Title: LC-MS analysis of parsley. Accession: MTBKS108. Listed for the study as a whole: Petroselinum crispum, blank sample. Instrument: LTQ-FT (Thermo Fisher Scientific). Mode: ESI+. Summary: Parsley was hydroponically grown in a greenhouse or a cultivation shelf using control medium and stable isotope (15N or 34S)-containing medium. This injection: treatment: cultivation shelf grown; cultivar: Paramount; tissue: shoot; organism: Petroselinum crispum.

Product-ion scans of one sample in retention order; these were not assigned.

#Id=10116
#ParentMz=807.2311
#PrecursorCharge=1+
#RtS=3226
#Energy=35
Peak m/z	Abundance [%]
271.0401	84
433.1038	9
475.2935	4
501.2117	3
519.1260	100
559.3508	5
//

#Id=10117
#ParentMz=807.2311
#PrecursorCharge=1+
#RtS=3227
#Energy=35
Peak m/z	Abundance [%]
271.0920	78
272.0837	10
433.1353	8
519.1789	100
520.1555	19
559.2455	6
//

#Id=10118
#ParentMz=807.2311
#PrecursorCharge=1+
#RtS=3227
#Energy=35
Peak m/z	Abundance [%]
271.1324	71
272.1508	45
433.1519	7
434.1714	8
476.2401	3
519.2085	57
520.1815	100
521.2755	7
559.3342	3
560.3151	7
722.2424	4
790.3211	4
//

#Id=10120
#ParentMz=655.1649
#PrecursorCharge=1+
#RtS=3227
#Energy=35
Peak m/z	Abundance [%]
207.0687	100
271.0649	15
272.1049	16
273.1520	15
274.1833	6
287.1675	94
329.2014	24
351.2224	6
369.0965	96
395.1917	8
431.2654	5
449.1843	10
479.4294	27
520.4002	6
521.3820	12
522.2968	14
636.4018	11
637.3449	15
//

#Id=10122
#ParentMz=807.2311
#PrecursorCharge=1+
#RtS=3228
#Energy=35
Peak m/z	Abundance [%]
271.1349	93
433.0737	10
475.1828	4
519.1866	100
559.3690	6
//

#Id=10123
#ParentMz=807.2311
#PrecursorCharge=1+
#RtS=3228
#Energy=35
Peak m/z	Abundance [%]
271.1159	80
272.1135	14
433.1198	9
475.2268	4
519.1860	100
520.1837	25
559.2790	6
//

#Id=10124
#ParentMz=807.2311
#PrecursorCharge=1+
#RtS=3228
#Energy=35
Peak m/z	Abundance [%]
271.1008	72
272.0740	45
433.1090	7
434.1857	8
476.2115	4
519.1922	57
520.1631	100
521.1629	3
559.4216	3
560.2939	6
722.2315	3
790.3170	4
//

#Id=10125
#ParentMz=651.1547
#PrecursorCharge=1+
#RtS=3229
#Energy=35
Peak m/z	Abundance [%]
271.0385	100
433.2065	5
475.0858	4
519.2130	59
565.1121	5
//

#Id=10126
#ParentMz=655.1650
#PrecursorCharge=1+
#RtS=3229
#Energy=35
Peak m/z	Abundance [%]
206.9805	94
271.1842	28
272.1271	15
273.1426	9
274.1949	11
287.1708	100
329.1227	22
369.2321	94
395.3235	7
449.2626	14
479.3666	28
520.2271	10
521.1476	10
522.1603	26
589.0991	6
611.2897	8
636.5471	13
637.2735	24
//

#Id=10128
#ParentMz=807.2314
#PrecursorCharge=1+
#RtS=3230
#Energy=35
Peak m/z	Abundance [%]
271.0789	81
433.1659	9
475.2386	3
519.1519	100
559.2065	5
//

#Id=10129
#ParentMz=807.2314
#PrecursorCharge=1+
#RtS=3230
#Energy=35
Peak m/z	Abundance [%]
271.0509	80
272.0713	13
433.1017	8
475.1607	3
519.1917	100
520.2045	20
559.2067	7
//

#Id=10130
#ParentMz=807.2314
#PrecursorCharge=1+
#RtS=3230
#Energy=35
Peak m/z	Abundance [%]
271.1505	72
272.1151	45
433.1488	5
434.1299	7
519.1489	56
520.1968	100
521.1183	6
560.2755	7
722.1207	4
790.2087	3
//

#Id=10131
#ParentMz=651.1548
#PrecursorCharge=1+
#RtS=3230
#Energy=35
Peak m/z	Abundance [%]
271.1512	100
433.1645	5
475.2779	3
519.1058	58
565.2123	4
//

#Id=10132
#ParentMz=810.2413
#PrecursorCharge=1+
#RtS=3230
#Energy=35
Peak m/z	Abundance [%]
271.0912	80
272.1012	66
273.1233	36
274.0778	7
433.1364	5
434.1787	6
435.2450	7
477.2919	3
519.1673	34
520.2455	77
521.2131	100
522.1561	26
560.3151	4
561.2662	9
562.4251	4
791.3184	5
//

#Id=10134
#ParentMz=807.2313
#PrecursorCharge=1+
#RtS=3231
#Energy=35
Peak m/z	Abundance [%]
271.0710	82
433.0947	10
475.2357	4
519.1418	100
559.2590	6
//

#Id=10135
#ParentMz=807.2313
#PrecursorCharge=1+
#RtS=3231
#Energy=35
Peak m/z	Abundance [%]
271.1230	83
272.1765	18
433.1453	8
519.2090	100
520.2620	32
559.3027	7
560.2841	3
//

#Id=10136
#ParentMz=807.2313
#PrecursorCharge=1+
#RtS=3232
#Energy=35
Peak m/z	Abundance [%]
271.1170	76
272.1149	45
433.1480	6
434.1013	6
519.2150	58
520.1539	100
521.2673	6
560.2692	8
790.2248	4
//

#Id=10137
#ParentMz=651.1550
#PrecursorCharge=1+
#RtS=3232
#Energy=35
Peak m/z	Abundance [%]
271.0943	100
403.2000	3
433.0945	6
475.2565	3
519.1381	65
565.1706	5
//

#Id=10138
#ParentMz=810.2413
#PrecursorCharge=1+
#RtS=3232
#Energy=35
Peak m/z	Abundance [%]
271.0518	79
272.1271	59
273.1151	29
274.0883	5
433.0880	7
434.1459	6
435.1595	9
519.1529	36
520.1537	70
521.2074	100
522.2217	24
560.3139	4
561.2924	9
791.2911	6
//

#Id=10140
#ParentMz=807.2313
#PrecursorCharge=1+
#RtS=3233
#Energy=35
Peak m/z	Abundance [%]
271.0630	83
433.0840	10
475.2145	3
519.1754	100
559.3383	5
//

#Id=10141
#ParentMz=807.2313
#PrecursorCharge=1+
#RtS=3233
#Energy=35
Peak m/z	Abundance [%]
271.0936	78
272.0920	9
433.1132	9
475.1559	4
519.1760	100
520.1821	18
559.2742	6
//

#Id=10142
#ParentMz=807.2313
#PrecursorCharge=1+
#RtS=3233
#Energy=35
Peak m/z	Abundance [%]
271.0811	73
272.0956	48
433.0712	6
434.1592	7
476.2064	3
519.1470	54
520.1462	100
521.1802	11
559.3906	3
560.2703	8
722.1904	4
//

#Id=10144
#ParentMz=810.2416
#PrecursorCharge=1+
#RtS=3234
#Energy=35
Peak m/z	Abundance [%]
271.1321	74
272.1523	54
273.0722	26
433.1581	5
434.1743	6
435.1277	5
477.1867	3
519.1676	34
520.1744	65
521.1782	100
522.2231	13
560.3927	4
561.2595	8
791.2306	5
//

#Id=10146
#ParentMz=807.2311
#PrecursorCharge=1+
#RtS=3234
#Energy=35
Peak m/z	Abundance [%]
271.0686	87
433.1846	11
475.1368	4
519.1963	100
559.2554	6
//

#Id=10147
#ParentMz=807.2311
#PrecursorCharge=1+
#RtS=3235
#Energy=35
Peak m/z	Abundance [%]
271.0775	80
272.0839	13
433.1281	9
475.2181	4
519.1727	100
520.1525	25
559.2868	6
//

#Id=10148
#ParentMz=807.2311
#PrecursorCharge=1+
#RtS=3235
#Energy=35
Peak m/z	Abundance [%]
271.0995	73
272.1005	43
273.1947	3
433.1428	8
434.1895	8
519.2019	58
520.1641	100
521.2983	9
560.2593	8
722.1249	4
790.3215	4
//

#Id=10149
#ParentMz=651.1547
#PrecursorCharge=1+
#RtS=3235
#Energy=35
Peak m/z	Abundance [%]
271.0494	100
433.1859	5
475.2211	4
519.1348	63
565.1320	6
//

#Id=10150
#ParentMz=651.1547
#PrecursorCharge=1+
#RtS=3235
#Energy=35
Peak m/z	Abundance [%]
271.1340	100
272.1000	13
433.1264	4
475.1261	4
519.1920	58
520.1958	13
565.1501	5
//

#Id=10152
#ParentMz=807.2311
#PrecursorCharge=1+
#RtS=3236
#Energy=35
Peak m/z	Abundance [%]
271.0660	80
433.0950	9
519.1618	100
559.2556	5
//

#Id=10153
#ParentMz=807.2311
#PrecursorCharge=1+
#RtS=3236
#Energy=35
Peak m/z	Abundance [%]
271.0929	87
272.0843	13
433.1517	9
475.1673	4
519.1987	100
520.1431	29
559.2651	6
560.2790	3
721.1987	3
//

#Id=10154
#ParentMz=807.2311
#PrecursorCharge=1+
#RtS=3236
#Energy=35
Peak m/z	Abundance [%]
271.0830	70
272.1134	46
433.1352	6
434.1539	8
519.1664	60
520.2026	100
521.2289	5
560.2820	6
790.2101	3
//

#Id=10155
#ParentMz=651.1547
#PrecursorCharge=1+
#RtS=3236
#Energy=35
Peak m/z	Abundance [%]
271.0735	100
433.1385	4
475.1038	3
519.1285	61
565.1557	5
//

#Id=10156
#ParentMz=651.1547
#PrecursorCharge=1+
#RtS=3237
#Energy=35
Peak m/z	Abundance [%]
271.0650	100
272.1447	14
433.0951	5
475.1865	4
519.1398	60
520.2402	13
565.1583	5
//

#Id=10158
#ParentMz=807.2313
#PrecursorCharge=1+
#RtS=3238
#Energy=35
Peak m/z	Abundance [%]
271.0916	84
433.1202	8
501.1942	3
519.2339	100
559.2065	5
//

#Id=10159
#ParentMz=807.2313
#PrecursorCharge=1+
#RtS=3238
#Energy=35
Peak m/z	Abundance [%]
271.0621	82
272.0757	12
433.1208	8
475.1936	3
519.1960	100
520.2913	21
559.3023	8
//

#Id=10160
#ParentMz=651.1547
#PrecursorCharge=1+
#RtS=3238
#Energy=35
Peak m/z	Abundance [%]
271.1649	100
433.0407	6
475.2363	4
519.2513	56
565.2081	6
//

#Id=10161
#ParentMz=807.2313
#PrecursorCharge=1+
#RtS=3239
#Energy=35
Peak m/z	Abundance [%]
271.1405	69
272.1270	40
433.1218	5
434.1105	7
476.2468	3
519.2032	53
520.1810	100
521.1920	5
560.1906	7
790.2552	3
//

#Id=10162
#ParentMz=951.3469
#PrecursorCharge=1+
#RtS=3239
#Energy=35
Peak m/z	Abundance [%]
271.0456	27
433.2543	7
446.3511	7
519.1938	100
520.1949	10
549.2227	7
681.2916	6
775.5017	8
788.3856	5
873.3747	5
892.9012	6
914.5121	6
915.4697	16
918.4218	10
919.4665	6
921.1636	14
932.6375	29
933.2954	86
//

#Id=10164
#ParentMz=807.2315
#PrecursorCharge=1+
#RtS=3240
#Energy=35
Peak m/z	Abundance [%]
271.1036	87
433.1030	9
475.1437	4
501.2683	3
519.1712	100
559.3204	6
//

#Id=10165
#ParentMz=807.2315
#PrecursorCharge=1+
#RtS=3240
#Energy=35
Peak m/z	Abundance [%]
271.0625	86
272.0768	15
433.1078	10
475.1418	3
519.1700	100
520.1453	32
559.2568	7
//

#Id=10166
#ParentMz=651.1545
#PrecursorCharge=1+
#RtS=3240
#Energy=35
Peak m/z	Abundance [%]
271.0963	100
433.2241	5
475.2171	3
519.1431	59
565.1443	6
632.3524	3
//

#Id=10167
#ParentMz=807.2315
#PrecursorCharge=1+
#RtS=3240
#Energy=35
Peak m/z	Abundance [%]
271.1145	66
272.1090	39
433.1588	7
434.0850	7
519.1985	52
520.1826	100
521.1906	7
559.3492	4
560.3221	8
722.1677	4
790.2608	4
//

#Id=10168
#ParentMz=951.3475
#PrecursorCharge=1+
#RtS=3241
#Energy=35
Peak m/z	Abundance [%]
271.1031	22
301.2371	4
306.8918	5
415.2130	5
519.2681	100
520.2192	8
685.5638	6
788.2967	9
789.6329	5
896.5878	10
900.4451	6
906.2844	8
915.0334	11
918.5241	5
920.3874	5
922.9598	7
932.9182	84
933.5628	53
//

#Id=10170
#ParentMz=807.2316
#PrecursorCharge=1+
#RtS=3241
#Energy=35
Peak m/z	Abundance [%]
271.0786	87
433.0988	10
475.1972	4
519.1408	100
559.3234	5
//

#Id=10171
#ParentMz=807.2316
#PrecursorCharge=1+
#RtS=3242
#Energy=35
Peak m/z	Abundance [%]
271.0890	77
272.0885	5
433.1555	9
475.1983	3
519.1805	100
520.1783	9
559.2733	6
//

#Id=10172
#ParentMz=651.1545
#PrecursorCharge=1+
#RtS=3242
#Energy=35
Peak m/z	Abundance [%]
271.1123	100
433.1369	6
519.1909	61
565.2440	5
//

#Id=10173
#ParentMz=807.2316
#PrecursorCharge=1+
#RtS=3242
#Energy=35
Peak m/z	Abundance [%]
271.1309	76
272.0862	45
273.1019	5
433.1631	7
434.1749	7
519.2103	56
520.1862	100
521.2682	12
559.3320	3
560.3137	9
722.2899	4
790.2507	4
//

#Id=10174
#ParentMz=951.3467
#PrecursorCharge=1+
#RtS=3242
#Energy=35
Peak m/z	Abundance [%]
271.2331	15
397.1053	4
415.3728	4
433.0125	7
476.4016	4
519.1981	60
549.2025	8
584.6053	4
612.4294	5
685.2816	5
819.2048	4
821.2941	4
906.2481	5
915.4047	8
918.2953	10
919.8104	7
933.1587	100
933.8342	5
//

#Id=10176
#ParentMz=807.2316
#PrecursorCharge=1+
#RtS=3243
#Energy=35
Peak m/z	Abundance [%]
271.0820	90
433.1815	10
519.1746	100
559.3598	7
//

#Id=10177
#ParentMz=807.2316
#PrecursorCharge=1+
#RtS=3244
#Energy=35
Peak m/z	Abundance [%]
271.0592	77
272.1210	5
433.1471	7
475.2170	4
519.1304	100
520.1752	8
559.2484	7
//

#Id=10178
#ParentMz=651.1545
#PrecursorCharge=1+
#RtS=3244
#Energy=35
Peak m/z	Abundance [%]
271.0609	100
433.1877	7
519.2081	57
565.2038	6
632.3341	5
//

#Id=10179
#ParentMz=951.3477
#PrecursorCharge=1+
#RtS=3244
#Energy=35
Peak m/z	Abundance [%]
271.1753	19
361.2027	5
433.1418	6
519.1891	100
554.3250	6
625.2116	5
685.3091	12
703.4906	7
888.8887	5
889.4957	5
900.2796	4
910.4240	4
915.5380	15
918.3137	7
920.4587	5
932.2676	29
933.2565	64
934.2780	5
//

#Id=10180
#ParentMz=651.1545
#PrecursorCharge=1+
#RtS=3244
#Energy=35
Peak m/z	Abundance [%]
271.0687	100
272.0839	12
433.1971	5
475.1741	3
519.1887	64
520.1408	12
565.1346	6
//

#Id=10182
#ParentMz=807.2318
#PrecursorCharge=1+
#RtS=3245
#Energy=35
Peak m/z	Abundance [%]
271.0688	93
433.1290	9
475.2511	4
519.1353	100
559.3486	8
//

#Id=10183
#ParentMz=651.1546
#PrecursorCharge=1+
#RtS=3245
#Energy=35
Peak m/z	Abundance [%]
271.1432	100
433.1430	5
475.2486	3
519.2255	58
565.2124	5
632.3736	4
//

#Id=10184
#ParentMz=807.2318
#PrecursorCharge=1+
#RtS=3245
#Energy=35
Peak m/z	Abundance [%]
271.1188	85
272.1777	4
433.1810	8
475.2577	3
519.1822	100
520.2153	9
559.2736	8
//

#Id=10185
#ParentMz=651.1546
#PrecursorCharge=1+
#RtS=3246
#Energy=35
Peak m/z	Abundance [%]
271.0720	100
272.1314	12
433.1439	5
519.1458	62
520.2326	14
565.1359	6
//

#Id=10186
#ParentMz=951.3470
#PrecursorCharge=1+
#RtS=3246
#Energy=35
Peak m/z	Abundance [%]
271.1270	22
387.3595	5
432.8622	5
519.2130	69
611.2519	9
643.1663	8
649.7013	5
685.3052	8
703.4819	6
788.3926	8
901.7336	6
913.9377	7
914.8378	6
918.2162	7
919.4343	7
932.5690	25
933.3123	100
937.3598	5
//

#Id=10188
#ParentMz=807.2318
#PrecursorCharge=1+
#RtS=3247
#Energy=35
Peak m/z	Abundance [%]
271.0895	84
433.2061	6
519.1337	100
559.2142	9
//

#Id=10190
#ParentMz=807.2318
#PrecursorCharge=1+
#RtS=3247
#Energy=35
Peak m/z	Abundance [%]
271.0848	85
433.1843	8
519.1240	100
520.1248	6
559.2849	10
//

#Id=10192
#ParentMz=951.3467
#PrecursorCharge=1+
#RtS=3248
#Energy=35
Peak m/z	Abundance [%]
271.1216	28
397.0579	5
519.1006	79
520.1249	23
535.4483	5
549.1078	7
561.2643	7
573.9541	7
643.2056	5
667.5986	5
685.6429	6
764.9874	6
771.4819	6
775.2079	10
906.4269	9
907.7834	6
932.6365	23
933.3264	100
//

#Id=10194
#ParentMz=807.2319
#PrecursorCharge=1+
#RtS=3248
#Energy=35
Peak m/z	Abundance [%]
271.0612	94
433.1065	7
475.2122	3
519.1387	100
559.2627	12
//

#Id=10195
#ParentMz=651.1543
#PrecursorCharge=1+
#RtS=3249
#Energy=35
Peak m/z	Abundance [%]
271.0797	100
433.1220	6
475.2161	3
519.1700	63
565.1929	6
632.3897	4
//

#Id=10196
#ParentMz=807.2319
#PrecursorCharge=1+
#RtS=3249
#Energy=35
Peak m/z	Abundance [%]
271.0833	92
272.1547	4
433.1129	7
519.1432	100
520.1562	8
559.2258	12
//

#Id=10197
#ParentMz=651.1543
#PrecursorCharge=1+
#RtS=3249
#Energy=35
Peak m/z	Abundance [%]
271.1039	100
272.0715	14
433.0682	4
475.1914	3
519.1581	60
520.2067	13
565.1065	6
//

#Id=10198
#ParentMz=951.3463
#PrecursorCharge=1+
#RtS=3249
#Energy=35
Peak m/z	Abundance [%]
271.1201	17
288.2769	6
308.0530	5
313.2963	5
397.3341	8
445.2722	5
498.4080	5
519.2910	49
520.1204	12
532.9079	5
627.1424	9
685.1173	12
779.1577	8
803.1238	7
864.2156	9
914.5313	9
932.6221	20
933.3842	100
//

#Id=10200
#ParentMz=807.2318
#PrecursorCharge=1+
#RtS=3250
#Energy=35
Peak m/z	Abundance [%]
271.0959	100
433.1448	5
519.1503	87
559.3381	13
789.3281	3
//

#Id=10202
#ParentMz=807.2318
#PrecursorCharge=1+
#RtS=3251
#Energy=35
Peak m/z	Abundance [%]
271.1054	94
433.1382	5
519.1418	100
520.1801	7
559.2841	16
//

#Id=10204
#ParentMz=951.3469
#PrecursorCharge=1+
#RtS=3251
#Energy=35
Peak m/z	Abundance [%]
271.1307	13
300.7619	6
519.2543	56
609.2983	5
627.4683	4
685.4357	6
773.3973	6
788.2114	4
804.4383	5
817.6833	5
891.1063	6
906.3779	4
907.6863	5
914.5104	4
915.4788	6
918.8702	4
919.5426	5
933.1463	100
//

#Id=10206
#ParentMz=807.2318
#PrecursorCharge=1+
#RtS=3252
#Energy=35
Peak m/z	Abundance [%]
271.0958	100
433.0839	4
519.1226	87
559.2737	15
//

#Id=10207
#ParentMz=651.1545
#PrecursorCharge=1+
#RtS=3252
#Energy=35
Peak m/z	Abundance [%]
271.1187	100
433.1083	5
475.1374	3
519.2383	60
565.2032	6
632.3105	3
//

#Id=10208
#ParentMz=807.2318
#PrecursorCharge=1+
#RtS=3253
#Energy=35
Peak m/z	Abundance [%]
271.0970	100
272.1796	5
433.1244	5
519.1206	98
520.2112	9
559.2877	15
//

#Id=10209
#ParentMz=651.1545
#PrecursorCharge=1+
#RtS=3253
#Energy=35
Peak m/z	Abundance [%]
271.0595	100
272.1374	14
433.0903	5
519.1694	63
520.1581	16
565.1435	5
//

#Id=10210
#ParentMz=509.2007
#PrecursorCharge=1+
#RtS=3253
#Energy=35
Peak m/z	Abundance [%]
261.0792	11
271.2540	9
309.1688	10
326.2648	9
341.2928	8
342.2524	15
344.9736	11
347.0516	22
419.8268	11
424.7468	11
463.0957	13
465.2690	39
466.3192	20
473.1257	27
478.4601	8
490.3870	40
491.1741	100
499.7559	19
//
